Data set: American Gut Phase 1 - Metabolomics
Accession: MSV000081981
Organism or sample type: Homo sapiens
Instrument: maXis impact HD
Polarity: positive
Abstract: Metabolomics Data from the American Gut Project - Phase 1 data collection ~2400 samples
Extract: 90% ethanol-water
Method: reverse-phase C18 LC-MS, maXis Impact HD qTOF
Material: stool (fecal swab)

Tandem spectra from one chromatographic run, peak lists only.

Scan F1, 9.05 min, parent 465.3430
97.1000|38.38%
228.2035|51.17%
267.1719|29.08%
281.1709|60.45%
331.1696|27.91%
425.0376|47.68%
450.4009|27.91%
463.1872|29.08%
463.2902|100.00%
463.4555|27.91%

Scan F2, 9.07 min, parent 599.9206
87.0437|22.92%
117.0896|9.91%
175.1369|10.72%
199.1692|14.38%
227.1990|47.36%
228.2039|8.28%
255.2330|100.00%
256.2311|11.67%
597.4374|10.45%
599.9232|46.00%

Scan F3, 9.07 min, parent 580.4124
117.0939|39.84%
133.0888|20.60%
227.2022|100.00%
228.2079|29.71%
255.2319|68.57%
256.2414|29.71%
280.2634|16.21%
283.2608|17.90%
493.3149|25.67%
578.3961|17.56%

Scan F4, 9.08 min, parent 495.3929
98.9840|100.00%
116.9951|4.25%
236.2383|3.88%
255.2301|4.07%
267.1660|18.30%
278.2865|3.60%
283.1765|7.86%
435.3592|24.68%
436.3696|4.99%
457.3446|11.74%

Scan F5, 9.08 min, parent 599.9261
81.0292|14.93%
87.0434|34.16%
131.0701|9.81%
133.0881|20.45%
227.1981|100.00%
228.2065|19.42%
229.0007|10.02%
255.2329|71.78%
256.2260|14.72%
599.9294|84.86%

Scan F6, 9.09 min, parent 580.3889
117.0884|8.20%
133.0847|12.39%
206.1296|7.68%
227.2032|48.34%
255.2356|38.75%
280.2762|9.25%
296.2656|7.86%
562.5262|8.90%
578.4191|8.03%
580.3835|100.00%

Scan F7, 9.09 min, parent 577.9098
81.0307|74.46%
117.0909|89.89%
135.0988|30.86%
175.1357|54.79%
186.1255|76.07%
215.1502|43.09%
227.2023|100.00%
255.2296|97.36%
575.3760|78.17%
577.9141|50.00%

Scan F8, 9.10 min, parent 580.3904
117.0924|9.33%
175.1391|9.33%
227.2016|22.55%
228.2037|6.25%
255.2293|18.96%
577.4135|6.05%
577.4935|7.17%
577.9194|6.25%
578.3981|7.79%
580.3855|100.00%

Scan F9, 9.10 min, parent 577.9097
117.0914|63.87%
186.1249|26.88%
227.2013|57.71%
228.2056|26.00%
233.1726|31.27%
244.1672|26.44%
255.2304|49.34%
575.3795|100.00%
576.3798|42.29%
577.9083|49.78%

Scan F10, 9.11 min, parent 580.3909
117.0917|12.07%
175.1378|3.17%
185.1181|3.42%
227.1982|12.37%
233.1752|3.57%
244.1692|5.03%
255.2329|12.02%
577.9154|5.69%
578.4164|8.65%
580.3885|100.00%

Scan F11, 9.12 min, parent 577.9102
117.0912|100.00%
186.1227|17.48%
199.1706|17.99%
227.2006|32.91%
233.1665|15.16%
255.2332|25.44%
283.2615|15.16%
310.3134|18.25%
575.3746|30.08%
577.9058|22.88%

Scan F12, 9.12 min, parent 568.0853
281.2971|22.89%
282.2794|100.00%
283.2833|28.00%
299.3073|29.49%
309.3269|15.31%
310.3111|90.04%
311.3106|26.98%
327.3381|16.78%
565.5682|82.86%
566.5694|35.86%

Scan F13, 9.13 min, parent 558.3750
87.0456|9.13%
117.0601|7.64%
124.0887|34.57%
175.1338|7.48%
227.1702|8.98%
227.2019|19.91%
255.2304|24.85%
283.2517|7.48%
358.2755|7.93%
558.3760|100.00%

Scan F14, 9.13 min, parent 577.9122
117.0922|100.00%
175.1313|52.64%
227.2005|86.33%
228.2062|71.04%
255.2297|63.13%
256.2350|49.46%
273.1849|44.21%
575.3787|96.34%
576.3768|38.43%
577.9090|42.11%

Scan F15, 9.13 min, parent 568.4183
281.2993|10.86%
282.2801|100.00%
283.2826|27.93%
299.3093|24.65%
309.3273|12.82%
310.3116|71.39%
311.3141|21.03%
327.3333|21.86%
565.5674|95.31%
566.5717|46.61%

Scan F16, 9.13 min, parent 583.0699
99.0830|10.34%
117.0886|8.64%
175.1277|6.32%
235.1594|7.30%
244.1633|6.93%
291.2190|5.96%
563.3766|5.47%
580.3887|100.00%
580.8915|73.34%
581.3942|31.40%

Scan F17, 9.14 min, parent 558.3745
87.0461|10.75%
124.0862|49.56%
227.2003|26.07%
255.2321|18.91%
283.2670|8.78%
357.2787|11.13%
503.3291|10.01%
555.8983|13.84%
556.3726|14.95%
558.3770|100.00%

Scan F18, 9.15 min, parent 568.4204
117.0926|10.21%
281.2932|10.49%
282.2790|82.03%
283.2821|16.89%
309.3272|16.31%
310.3114|88.82%
311.3140|16.22%
327.3368|11.84%
565.5678|100.00%
566.5690|33.59%

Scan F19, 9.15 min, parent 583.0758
117.0899|18.73%
227.2023|9.57%
233.1732|7.90%
273.1865|11.65%
282.2810|12.48%
296.2591|11.10%
558.0108|12.34%
580.3898|100.00%
580.8892|85.16%
581.3955|22.06%

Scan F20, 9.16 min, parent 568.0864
281.2968|16.49%
282.2790|79.44%
283.2832|22.45%
299.3059|19.09%
309.3251|24.07%
310.3107|100.00%
311.3153|19.96%
327.3386|11.74%
565.5710|77.10%
566.5706|39.31%

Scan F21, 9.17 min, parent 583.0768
117.0902|35.11%
175.1339|69.57%
215.1452|43.06%
273.1933|35.78%
284.2962|36.44%
558.0184|78.19%
580.3901|100.00%
580.8867|94.05%
581.3915|50.99%
581.4343|29.16%

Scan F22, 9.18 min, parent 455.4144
85.1036|53.96%
98.9825|85.69%
137.1345|100.00%
173.1685|84.13%
177.1697|68.26%
187.0395|55.57%
317.1236|66.65%
419.3873|49.19%
437.2582|52.39%
453.5149|74.61%

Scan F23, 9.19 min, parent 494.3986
87.0457|3.82%
98.9844|100.00%
116.9937|2.99%
227.1931|3.33%
267.1731|23.61%
373.9495|3.16%
435.3595|17.70%
436.3637|4.90%
453.3291|4.41%
488.3503|2.74%

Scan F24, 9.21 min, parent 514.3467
98.9826|100.00%
176.9609|57.71%
240.1616|38.13%
255.2298|69.09%
256.2353|35.06%
267.1714|52.59%
283.2662|43.31%
367.3450|52.59%
503.3567|36.08%
512.4202|42.26%

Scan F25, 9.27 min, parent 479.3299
98.9838|100.00%
100.9879|3.03%
109.1061|2.97%
116.9943|6.79%
226.2169|2.79%
250.2631|2.73%
267.1721|13.83%
268.1733|5.64%
435.3585|15.59%
436.3578|3.70%

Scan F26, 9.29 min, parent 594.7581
101.0993|19.02%
115.0752|22.77%
117.0907|100.00%
175.1334|70.31%
186.1233|32.86%
215.1434|55.62%
233.1744|49.00%
251.1888|14.40%
273.1879|15.27%
310.3076|30.83%

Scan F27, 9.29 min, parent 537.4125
87.0542|7.78%
157.0459|6.01%
185.9319|7.60%
282.2807|61.33%
283.2844|19.08%
299.3004|12.55%
368.3799|7.95%
475.2940|7.78%
509.0069|6.36%
537.4155|100.00%

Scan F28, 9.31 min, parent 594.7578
95.0831|10.82%
117.0905|100.00%
175.1335|24.29%
186.1262|45.92%
215.1481|33.01%
227.2010|8.54%
233.1761|18.97%
244.1680|11.38%
310.3100|29.42%
371.2431|10.82%

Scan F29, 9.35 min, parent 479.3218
88.0493|3.43%
98.9844|100.00%
116.9952|5.30%
140.0126|2.02%
267.1711|19.81%
435.3643|13.10%
436.3633|5.59%
437.3675|2.16%
479.3248|18.26%

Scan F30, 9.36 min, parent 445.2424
107.0809|13.98%
117.0937|8.70%
225.0467|9.63%
357.1901|8.70%
399.2036|9.01%
399.2418|16.46%
400.2356|10.25%
443.2974|29.81%
443.3361|67.38%
445.2381|100.00%
